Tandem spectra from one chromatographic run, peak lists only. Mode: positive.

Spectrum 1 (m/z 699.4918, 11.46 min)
99.085[33%], 108.091[25%], 115.080[21%], 117.096[74%], 157.108[29%], 157.126[29%], 175.138[58%], 186.128[26%], 233.178[34%], 313.202[35%], 331.213[25%], 351.229[32%], 371.242[28%], 380.250[45%], 389.253[73%], 409.269[75%], 409.772[18%], 429.283[18%], 438.290[79%], 438.793[32%], 447.295[100%], 467.312[93%], 467.813[29%], 496.332[67%], 496.835[27%], 505.337[88%], 506.341[19%], 525.353[50%], 525.856[23%], 554.377[36%], 563.377[79%], 583.396[19%], 621.420[75%], 622.421[22%], 679.463[80%], 680.467[22%]

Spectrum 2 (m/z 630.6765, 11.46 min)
87.050[3%], 90.982[2%], 117.094[3%], 158.968[9%], 177.119[3%], 226.954[10%], 305.160[3%], 374.238[2%], 380.245[3%], 396.244[2%], 409.271[6%], 410.267[3%], 425.272[3%], 431.282[4%], 438.291[4%], 447.290[3%], 454.292[3%], 460.309[4%], 461.287[3%], 481.314[3%], 491.313[4%], 496.328[5%], 512.336[3%], 516.356[2%], 518.343[6%], 525.352[3%], 541.354[3%], 547.371[3%], 554.383[3%], 555.872[2%], 599.394[4%], 605.407[2%], 630.675[100%]

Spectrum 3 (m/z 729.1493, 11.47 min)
706.152[98%], 706.487[100%], 706.820[72%], 707.157[33%], 707.489[16%], 707.823[6%], 711.474[4%], 725.497[31%], 725.832[48%], 726.170[33%], 726.500[19%], 726.834[5%], 727.473[8%]

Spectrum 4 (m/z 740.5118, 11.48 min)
117.096[7%], 175.138[4%], 186.128[3%], 373.241[3%], 380.248[5%], 389.251[4%], 402.262[4%], 402.762[3%], 409.272[5%], 431.281[4%], 433.280[4%], 438.291[4%], 438.792[3%], 447.294[5%], 460.303[4%], 467.311[5%], 489.326[5%], 489.825[3%], 491.319[4%], 496.338[4%], 505.340[4%], 518.348[5%], 525.355[4%], 554.374[3%], 563.380[5%], 576.386[3%], 621.421[4%], 665.450[5%], 679.465[5%], 720.833[9%], 721.164[10%], 721.497[5%], 723.492[3%], 736.992[3%], 737.504[7%], 740.512[100%]

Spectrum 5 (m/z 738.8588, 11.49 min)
117.096[48%], 157.107[28%], 157.128[26%], 175.136[44%], 186.129[26%], 233.180[27%], 375.238[30%], 380.251[39%], 389.259[26%], 402.262[37%], 409.270[29%], 431.281[37%], 431.785[31%], 433.280[38%], 438.291[39%], 447.297[28%], 460.305[41%], 489.322[48%], 496.331[34%], 505.335[42%], 525.858[26%], 549.363[37%], 563.382[43%], 621.421[30%], 665.454[32%], 679.461[41%], 720.829[49%], 721.162[45%], 721.497[31%], 723.490[34%], 735.501[83%], 735.840[100%], 736.171[69%], 736.502[53%], 736.750[29%], 736.995[30%]

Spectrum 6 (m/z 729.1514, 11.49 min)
117.096[4%], 706.153[89%], 706.488[95%], 706.823[58%], 707.158[32%], 707.492[15%], 707.822[6%], 725.500[66%], 725.743[6%], 725.835[100%], 726.170[65%], 726.505[36%], 726.842[11%], 727.474[7%]

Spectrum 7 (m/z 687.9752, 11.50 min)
108.091[35%], 117.095[72%], 133.090[40%], 157.125[61%], 175.138[100%], 186.129[48%], 233.181[45%], 389.250[51%], 403.258[36%], 409.266[37%], 417.263[44%], 438.295[48%], 438.788[36%], 447.289[52%], 467.311[51%], 496.334[41%], 505.337[42%], 519.337[44%], 525.356[41%], 526.345[47%], 621.412[38%], 667.452[39%], 670.209[42%], 679.456[58%], 684.966[39%], 685.221[46%], 685.455[64%], 685.703[48%], 685.959[51%], 686.119[53%], 686.462[84%]

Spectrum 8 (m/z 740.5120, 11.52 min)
117.095[3%], 175.136[4%], 186.129[4%], 233.179[3%], 373.240[4%], 375.239[3%], 380.249[3%], 402.263[4%], 409.268[4%], 431.281[5%], 433.280[5%], 438.290[5%], 447.294[4%], 460.302[6%], 460.805[3%], 467.313[4%], 489.325[4%], 491.322[3%], 496.330[4%], 505.335[3%], 518.343[3%], 525.350[3%], 547.366[4%], 554.373[3%], 563.380[3%], 576.386[3%], 607.404[3%], 621.422[4%], 665.447[4%], 679.463[5%], 721.167[3%], 723.486[3%], 736.996[3%], 737.502[6%], 738.509[3%], 740.511[100%]

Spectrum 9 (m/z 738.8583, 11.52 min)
117.095[100%], 175.138[74%], 186.128[57%], 233.180[53%], 375.236[60%], 380.248[53%], 389.253[59%], 402.262[59%], 409.268[82%], 431.284[91%], 433.279[88%], 438.293[76%], 447.294[72%], 460.305[75%], 467.312[66%], 467.814[44%], 489.324[86%], 491.320[66%], 496.334[62%], 505.340[68%], 518.345[82%], 525.350[56%], 547.365[57%], 549.364[68%], 563.373[62%], 607.400[62%], 621.421[49%], 665.446[59%], 679.462[57%], 723.486[61%], 735.501[55%], 735.841[70%], 736.177[44%], 736.495[67%], 736.746[82%], 736.987[52%]

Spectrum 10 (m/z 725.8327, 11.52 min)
87.049[5%], 117.096[6%], 157.108[3%], 175.137[6%], 186.129[4%], 233.178[3%], 351.228[4%], 380.248[6%], 389.253[6%], 409.271[10%], 409.770[4%], 438.290[9%], 438.793[3%], 447.295[9%], 467.310[10%], 467.812[4%], 496.332[10%], 496.838[5%], 505.335[8%], 525.355[7%], 525.854[4%], 554.370[4%], 554.874[4%], 563.378[5%], 621.422[8%], 679.458[8%], 706.153[32%], 706.488[40%], 706.821[21%], 707.156[9%], 722.166[4%], 722.488[6%], 722.735[3%], 725.833[100%]

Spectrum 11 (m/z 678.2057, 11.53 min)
99.087[5%], 133.090[5%], 144.083[4%], 175.138[5%], 233.180[5%], 380.247[5%], 417.269[5%], 431.280[8%], 438.287[6%], 446.289[4%], 446.788[4%], 447.279[5%], 467.311[5%], 468.301[6%], 490.315[5%], 496.337[5%], 496.830[5%], 504.331[5%], 525.354[5%], 526.347[6%], 547.366[4%], 554.372[5%], 577.381[6%], 591.397[5%], 592.392[5%], 613.412[5%], 635.423[5%], 674.697[6%], 674.951[6%], 675.449[5%], 675.945[5%], 678.207[100%]

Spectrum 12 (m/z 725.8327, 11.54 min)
117.095[5%], 157.126[4%], 175.136[4%], 313.201[4%], 351.227[4%], 371.243[3%], 380.248[6%], 389.252[6%], 409.269[8%], 409.772[3%], 438.288[9%], 438.790[3%], 447.294[7%], 467.311[8%], 467.813[5%], 496.328[7%], 496.835[4%], 505.336[7%], 525.351[8%], 525.854[3%], 554.372[5%], 554.873[3%], 563.377[7%], 583.393[3%], 621.417[7%], 679.461[7%], 680.467[3%], 706.151[20%], 706.485[25%], 706.821[13%], 707.155[6%], 722.486[3%], 724.246[3%], 725.833[100%]

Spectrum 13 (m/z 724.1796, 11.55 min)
115.080[9%], 117.096[16%], 175.137[14%], 233.179[8%], 313.199[8%], 380.245[18%], 389.251[17%], 409.267[16%], 409.773[10%], 438.288[20%], 438.790[10%], 447.293[22%], 448.297[9%], 467.310[24%], 467.812[8%], 496.332[23%], 496.834[10%], 505.334[17%], 525.351[18%], 554.374[9%], 563.377[13%], 583.395[10%], 621.417[19%], 679.460[15%], 680.460[9%], 706.153[39%], 706.487[36%], 706.819[14%], 720.826[75%], 721.161[100%], 721.495[68%], 721.830[36%], 721.983[8%], 722.168[15%], 722.233[9%], 722.489[12%]

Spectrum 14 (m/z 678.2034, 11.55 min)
117.095[5%], 133.089[4%], 157.127[4%], 175.135[5%], 177.115[4%], 388.244[4%], 389.258[4%], 402.265[4%], 409.271[6%], 417.271[4%], 424.267[4%], 438.296[4%], 446.290[4%], 453.292[5%], 467.305[4%], 467.819[4%], 468.300[4%], 489.322[5%], 490.314[4%], 505.328[5%], 511.342[4%], 525.350[5%], 541.347[4%], 554.365[5%], 563.364[4%], 591.896[4%], 613.410[4%], 641.436[4%], 665.442[4%], 674.706[4%], 675.445[5%], 678.204[100%]

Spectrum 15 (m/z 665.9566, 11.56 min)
87.050[34%], 115.081[23%], 117.097[28%], 133.090[29%], 158.966[29%], 226.955[77%], 313.203[29%], 359.225[24%], 389.248[30%], 409.270[37%], 410.255[23%], 417.264[32%], 424.274[25%], 438.290[36%], 446.291[32%], 447.294[39%], 467.311[30%], 482.314[31%], 496.329[41%], 525.351[30%], 533.345[26%], 555.368[32%], 562.370[27%], 583.394[34%], 591.387[27%], 621.418[32%], 663.446[78%], 663.690[100%], 663.946[54%], 664.201[46%], 664.442[28%], 665.954[92%]

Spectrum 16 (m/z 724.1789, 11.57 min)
87.050[16%], 117.095[27%], 157.127[15%], 175.137[29%], 186.127[16%], 233.177[15%], 331.212[15%], 351.228[16%], 380.247[27%], 380.747[14%], 389.251[30%], 409.267[36%], 409.772[18%], 438.289[35%], 438.790[20%], 447.294[42%], 467.309[53%], 467.809[31%], 496.330[34%], 496.832[23%], 505.331[39%], 525.351[22%], 525.855[17%], 554.373[21%], 563.376[27%], 583.394[19%], 621.419[36%], 679.460[35%], 706.148[40%], 706.484[33%], 706.817[20%], 720.826[62%], 721.161[100%], 721.495[67%], 721.828[38%], 722.166[14%]

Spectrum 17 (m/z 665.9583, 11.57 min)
99.087[24%], 117.096[28%], 158.967[23%], 175.135[28%], 226.955[48%], 380.247[23%], 389.247[21%], 409.269[29%], 438.290[40%], 438.791[28%], 447.293[27%], 460.300[25%], 467.308[31%], 475.309[28%], 482.316[24%], 496.330[33%], 496.830[22%], 497.326[24%], 511.332[23%], 525.351[27%], 540.356[21%], 541.357[22%], 554.371[22%], 583.396[22%], 663.438[72%], 663.693[85%], 663.946[67%], 664.191[28%], 665.957[100%]

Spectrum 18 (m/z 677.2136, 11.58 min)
87.049[38%], 89.065[36%], 117.096[53%], 133.091[38%], 157.127[41%], 175.136[69%], 389.248[42%], 409.265[44%], 410.256[42%], 438.283[50%], 447.284[67%], 496.334[56%], 496.833[44%], 505.328[42%], 511.840[33%], 512.324[33%], 518.330[47%], 519.342[35%], 525.353[38%], 562.369[35%], 569.379[37%], 576.387[32%], 583.391[36%], 613.905[32%], 621.423[48%], 641.423[39%], 674.196[34%], 674.450[51%], 674.947[34%], 675.447[71%], 677.209[100%]

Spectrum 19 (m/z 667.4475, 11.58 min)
117.095[6%], 133.089[7%], 175.137[5%], 226.953[10%], 380.247[5%], 409.264[7%], 438.281[5%], 438.794[6%], 439.283[5%], 447.288[5%], 461.291[6%], 467.308[8%], 468.298[5%], 475.302[6%], 482.318[5%], 489.321[5%], 496.330[7%], 496.827[6%], 505.331[5%], 519.333[5%], 525.351[5%], 533.345[5%], 554.365[6%], 555.364[5%], 563.371[5%], 569.385[6%], 577.383[6%], 583.394[6%], 621.416[5%], 667.447[100%]

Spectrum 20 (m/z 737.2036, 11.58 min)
99.085[40%], 117.095[82%], 175.136[55%], 373.239[40%], 380.247[71%], 389.253[66%], 402.261[64%], 409.267[63%], 431.280[89%], 433.280[75%], 438.289[92%], 438.791[53%], 447.292[77%], 460.301[100%], 460.803[46%], 467.308[76%], 467.813[43%], 489.322[77%], 489.824[57%], 491.318[49%], 496.334[80%], 505.335[81%], 518.344[96%], 518.842[47%], 525.351[61%], 525.852[45%], 547.364[61%], 549.361[53%], 554.371[47%], 563.372[53%], 607.406[42%], 621.420[68%], 665.441[57%], 679.456[69%], 723.483[65%], 735.498[43%]

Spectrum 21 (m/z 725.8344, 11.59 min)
99.086[2%], 117.096[5%], 157.126[2%], 175.137[4%], 186.128[4%], 233.179[3%], 313.202[2%], 331.213[3%], 351.226[3%], 380.248[5%], 380.752[2%], 389.252[5%], 409.269[7%], 409.769[3%], 438.290[10%], 438.793[4%], 447.294[9%], 467.313[8%], 467.814[4%], 496.332[7%], 496.835[5%], 505.336[6%], 525.353[7%], 525.854[3%], 554.373[4%], 554.875[3%], 563.377[6%], 583.395[3%], 621.418[6%], 622.422[2%], 679.460[7%], 680.465[3%], 706.152[5%], 706.487[6%], 706.819[3%], 725.833[100%]

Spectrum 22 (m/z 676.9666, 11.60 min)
117.096[69%], 133.090[55%], 175.139[99%], 233.177[39%], 351.231[42%], 380.247[45%], 389.250[49%], 438.287[68%], 439.279[39%], 446.281[46%], 447.286[42%], 460.298[39%], 467.314[49%], 468.308[57%], 482.316[69%], 489.329[40%], 491.320[39%], 496.334[68%], 496.837[46%], 518.851[54%], 519.336[49%], 525.351[65%], 526.349[45%], 533.349[40%], 554.371[44%], 563.370[46%], 583.402[54%], 583.895[56%], 656.443[54%], 656.696[48%], 675.454[43%], 676.964[100%]

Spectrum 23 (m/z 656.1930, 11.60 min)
99.084[4%], 117.097[4%], 133.091[4%], 175.138[4%], 381.241[4%], 417.268[4%], 419.264[3%], 424.264[3%], 439.282[4%], 439.786[4%], 446.284[3%], 453.295[4%], 461.292[6%], 482.319[4%], 496.332[6%], 497.320[4%], 519.337[4%], 525.359[3%], 526.344[4%], 533.356[4%], 555.367[4%], 569.377[4%], 584.388[3%], 606.396[5%], 637.407[4%], 652.691[11%], 652.940[9%], 653.186[8%], 653.432[4%], 656.191[100%]

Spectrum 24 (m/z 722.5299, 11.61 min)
117.096[56%], 157.107[23%], 157.126[25%], 175.137[43%], 186.128[36%], 233.178[30%], 313.202[26%], 331.210[23%], 351.228[28%], 371.242[27%], 380.248[60%], 389.254[77%], 409.269[74%], 409.771[38%], 429.285[22%], 438.289[97%], 438.792[41%], 447.295[74%], 467.311[94%], 467.813[49%], 496.332[100%], 496.836[39%], 505.336[60%], 525.352[72%], 525.856[35%], 554.373[49%], 554.874[28%], 563.378[53%], 583.396[26%], 583.898[25%], 612.415[23%], 621.420[71%], 679.460[80%], 680.467[28%], 720.827[56%]

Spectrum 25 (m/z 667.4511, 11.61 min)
226.954[11%], 351.227[5%], 380.244[4%], 388.246[5%], 395.256[5%], 402.261[4%], 409.268[9%], 438.294[7%], 446.286[4%], 447.291[6%], 453.294[5%], 467.313[8%], 467.809[5%], 475.307[6%], 496.332[10%], 497.326[5%], 504.335[6%], 519.333[6%], 525.356[5%], 525.855[5%], 526.348[5%], 541.353[4%], 554.371[8%], 555.366[6%], 584.378[5%], 591.391[4%], 598.403[5%], 599.392[4%], 621.415[7%], 628.417[4%], 663.934[4%], 667.449[100%]

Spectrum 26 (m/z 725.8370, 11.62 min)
117.096[4%], 157.108[2%], 157.128[2%], 175.137[4%], 186.129[3%], 313.202[3%], 331.212[2%], 351.229[3%], 371.244[2%], 380.251[6%], 380.753[3%], 389.254[6%], 409.271[8%], 409.774[4%], 438.291[9%], 438.792[5%], 447.295[8%], 467.312[9%], 467.814[5%], 496.333[8%], 496.835[4%], 505.337[6%], 525.356[7%], 525.856[3%], 554.376[4%], 554.877[3%], 563.379[5%], 583.395[3%], 612.417[2%], 621.422[6%], 622.424[2%], 679.464[7%], 680.463[3%], 706.154[2%], 706.488[3%], 725.836[100%]

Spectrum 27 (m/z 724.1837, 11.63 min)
87.050[34%], 117.096[66%], 157.126[32%], 175.137[56%], 186.129[42%], 233.180[36%], 313.202[30%], 351.230[24%], 380.249[52%], 389.254[77%], 409.271[82%], 409.772[35%], 438.292[100%], 438.793[37%], 447.296[98%], 448.299[24%], 467.312[94%], 467.815[51%], 496.334[74%], 496.836[39%], 505.336[81%], 525.356[68%], 525.856[47%], 554.375[44%], 554.875[26%], 563.378[77%], 583.397[41%], 621.423[87%], 622.423[28%], 679.463[98%], 680.469[33%], 706.156[28%], 706.488[26%], 720.828[29%], 721.168[35%], 721.500[34%]

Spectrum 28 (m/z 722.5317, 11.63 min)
99.086[19%], 117.096[47%], 157.127[21%], 175.137[39%], 186.129[34%], 233.178[24%], 313.202[27%], 342.223[22%], 351.228[33%], 371.243[29%], 380.250[57%], 380.750[20%], 389.254[51%], 409.271[69%], 409.772[31%], 438.292[100%], 438.792[43%], 447.296[75%], 467.313[86%], 467.814[43%], 496.334[70%], 496.835[34%], 505.337[59%], 525.355[56%], 525.857[33%], 554.373[48%], 554.876[22%], 563.379[45%], 583.398[27%], 583.900[21%], 612.418[27%], 621.420[58%], 622.423[20%], 679.463[68%], 680.470[22%], 720.830[32%]

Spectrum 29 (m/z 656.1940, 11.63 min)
133.090[3%], 389.251[4%], 395.752[3%], 409.269[4%], 417.273[4%], 419.261[3%], 424.278[3%], 425.276[4%], 446.296[4%], 453.296[5%], 461.797[3%], 467.312[5%], 467.811[3%], 475.311[3%], 482.319[4%], 496.333[3%], 504.330[5%], 511.340[4%], 511.838[3%], 526.348[3%], 533.852[4%], 540.360[4%], 540.861[3%], 548.351[3%], 554.881[3%], 562.374[3%], 584.383[3%], 621.413[4%], 651.440[3%], 652.691[4%], 652.942[5%], 653.190[4%], 656.193[100%]

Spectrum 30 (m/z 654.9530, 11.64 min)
117.095[39%], 133.090[33%], 226.955[36%], 366.233[43%], 371.236[37%], 391.233[31%], 395.253[38%], 395.758[32%], 409.271[47%], 424.275[45%], 453.296[45%], 453.799[31%], 467.312[45%], 482.319[64%], 489.326[33%], 496.337[35%], 497.325[32%], 525.354[33%], 533.358[34%], 540.362[59%], 540.860[36%], 547.361[39%], 548.361[40%], 562.375[30%], 569.384[47%], 576.388[34%], 583.393[32%], 649.437[33%], 651.782[35%], 652.435[100%], 652.691[62%], 652.948[64%], 653.433[37%]

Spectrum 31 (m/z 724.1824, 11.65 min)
117.096[61%], 157.108[23%], 157.127[24%], 175.137[44%], 186.129[28%], 233.177[31%], 313.203[28%], 331.213[26%], 351.229[28%], 371.245[26%], 380.250[45%], 380.752[23%], 389.255[73%], 409.271[68%], 409.773[35%], 438.291[87%], 438.793[45%], 447.296[82%], 448.301[24%], 467.312[100%], 467.813[40%], 496.333[76%], 496.835[43%], 505.338[76%], 525.352[59%], 525.855[31%], 554.375[47%], 554.876[30%], 563.378[68%], 583.398[28%], 612.418[23%], 621.419[77%], 622.425[29%], 679.463[80%], 680.468[26%], 721.164[29%]

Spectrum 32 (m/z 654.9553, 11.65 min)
117.097[46%], 395.255[33%], 409.272[35%], 417.269[46%], 419.264[36%], 424.272[36%], 424.774[37%], 439.285[33%], 453.300[37%], 453.797[34%], 467.307[59%], 468.311[34%], 482.317[50%], 490.313[44%], 504.328[39%], 505.332[38%], 511.342[34%], 511.837[40%], 512.334[30%], 525.356[33%], 525.861[32%], 526.349[32%], 540.363[36%], 540.863[32%], 541.361[31%], 554.879[36%], 555.368[37%], 569.376[55%], 583.400[33%], 598.411[35%], 621.415[32%], 627.424[41%], 652.439[100%], 652.687[62%], 652.941[82%], 653.185[31%]

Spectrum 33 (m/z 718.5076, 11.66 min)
87.049[30%], 99.085[26%], 115.080[35%], 117.096[84%], 157.126[32%], 175.136[61%], 186.129[33%], 233.178[38%], 331.211[27%], 342.221[23%], 351.230[27%], 371.246[36%], 380.248[59%], 389.255[77%], 409.270[71%], 409.772[29%], 438.292[96%], 438.793[37%], 447.297[100%], 448.300[26%], 467.313[91%], 467.811[30%], 496.335[77%], 496.834[27%], 505.337[87%], 525.356[46%], 525.855[26%], 554.377[41%], 563.381[67%], 583.395[24%], 621.420[69%], 622.422[28%], 679.464[75%], 714.982[54%], 715.229[35%], 715.490[28%]

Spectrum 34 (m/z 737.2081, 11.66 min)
117.096[77%], 157.126[50%], 175.137[68%], 186.129[45%], 233.179[49%], 373.242[59%], 375.241[54%], 380.251[53%], 389.254[62%], 402.264[72%], 409.272[72%], 431.285[86%], 431.788[46%], 433.278[79%], 438.291[92%], 438.792[43%], 447.296[80%], 460.304[100%], 460.805[49%], 467.313[80%], 489.325[86%], 489.826[52%], 491.321[45%], 496.337[83%], 505.338[57%], 518.348[77%], 525.355[95%], 547.366[76%], 549.366[44%], 563.377[44%], 576.389[48%], 607.406[61%], 621.418[57%], 665.444[46%], 679.460[63%], 723.486[60%]

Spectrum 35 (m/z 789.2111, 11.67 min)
87.050[2%], 99.086[4%], 117.096[4%], 133.091[2%], 157.126[3%], 175.136[4%], 186.127[3%], 380.247[4%], 389.257[3%], 409.269[3%], 417.268[4%], 417.768[2%], 438.290[4%], 446.286[4%], 447.297[4%], 467.311[3%], 475.310[5%], 496.336[3%], 504.329[5%], 504.832[3%], 505.331[3%], 533.855[2%], 554.380[3%], 562.374[4%], 562.879[3%], 591.391[2%], 621.419[3%], 679.461[3%], 680.467[2%], 725.500[3%], 725.834[5%], 737.507[3%], 740.519[6%], 785.523[2%], 786.026[2%], 789.210[100%]

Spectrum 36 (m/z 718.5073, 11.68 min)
99.085[40%], 108.092[23%], 115.081[27%], 117.096[100%], 157.125[37%], 175.136[55%], 186.128[31%], 233.178[38%], 313.203[28%], 331.213[26%], 351.229[31%], 371.245[28%], 380.248[49%], 389.253[84%], 409.271[78%], 409.772[32%], 438.292[88%], 438.791[40%], 447.295[90%], 467.311[93%], 467.814[26%], 496.332[62%], 496.834[26%], 505.336[89%], 506.340[22%], 525.352[56%], 525.857[35%], 554.373[40%], 563.380[89%], 583.402[22%], 621.421[77%], 622.422[25%], 679.461[75%], 680.467[24%], 714.983[59%], 715.235[30%]

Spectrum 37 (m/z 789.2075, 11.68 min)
87.051[2%], 99.086[3%], 117.096[4%], 175.137[3%], 186.127[3%], 380.246[2%], 405.246[3%], 409.267[4%], 417.270[3%], 431.281[2%], 438.294[3%], 446.288[6%], 447.298[4%], 463.285[2%], 467.314[4%], 475.308[4%], 489.323[3%], 496.333[4%], 504.330[3%], 505.343[3%], 525.354[3%], 533.348[4%], 562.370[3%], 563.379[2%], 579.377[2%], 591.388[2%], 621.417[4%], 679.463[4%], 725.498[3%], 725.830[3%], 737.501[4%], 740.179[4%], 740.515[4%], 740.849[2%], 753.497[3%], 789.208[100%]

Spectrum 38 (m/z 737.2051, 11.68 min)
99.086[46%], 117.096[81%], 175.137[56%], 186.128[42%], 233.179[47%], 373.244[48%], 375.241[45%], 380.249[44%], 389.253[63%], 402.261[65%], 409.271[78%], 431.282[93%], 433.281[61%], 438.292[74%], 447.296[72%], 460.306[96%], 467.314[100%], 467.813[43%], 489.324[97%], 489.825[43%], 491.324[62%], 496.333[65%], 496.835[43%], 505.337[54%], 518.344[46%], 518.850[40%], 525.349[44%], 547.366[45%], 554.378[41%], 563.379[47%], 607.406[43%], 621.420[45%], 665.445[50%], 679.465[72%], 723.487[58%], 735.458[58%]

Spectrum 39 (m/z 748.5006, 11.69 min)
725.501[83%], 725.835[100%], 726.171[55%], 726.504[35%], 726.838[15%], 744.841[10%], 745.178[11%], 745.511[11%], 745.846[4%]

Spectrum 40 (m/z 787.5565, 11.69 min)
99.087[49%], 115.080[36%], 117.097[100%], 157.128[58%], 175.137[68%], 186.130[35%], 233.178[52%], 380.248[51%], 389.253[38%], 409.270[44%], 438.293[40%], 446.287[84%], 447.294[46%], 467.306[69%], 467.812[37%], 475.315[99%], 475.809[47%], 482.315[46%], 504.332[63%], 505.335[54%], 525.349[46%], 533.350[37%], 554.376[34%], 562.372[42%], 563.371[57%], 591.395[39%], 621.416[44%], 679.467[51%], 725.503[43%], 737.502[35%], 740.175[54%], 740.511[52%], 740.842[43%], 753.499[39%], 785.520[54%], 786.022[57%]

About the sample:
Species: Mus musculus
Acquired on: impact
Study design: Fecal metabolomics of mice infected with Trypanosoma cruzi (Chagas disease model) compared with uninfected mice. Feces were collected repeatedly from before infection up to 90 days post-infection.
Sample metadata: treatment: Trypanosoma cruzi infection (CL+Luc); infection phase: post; extract: 50% methanol; method: LC-MS C18 positive ESI, maXis Impact; time: day 14 post-infection; material: feces; health: Chagas disease (infected); latitude and longitude as deposited: 32.84 N, 117.26 W
Keywords: Chagas, fecal, Trypanosoma cruzi
Repository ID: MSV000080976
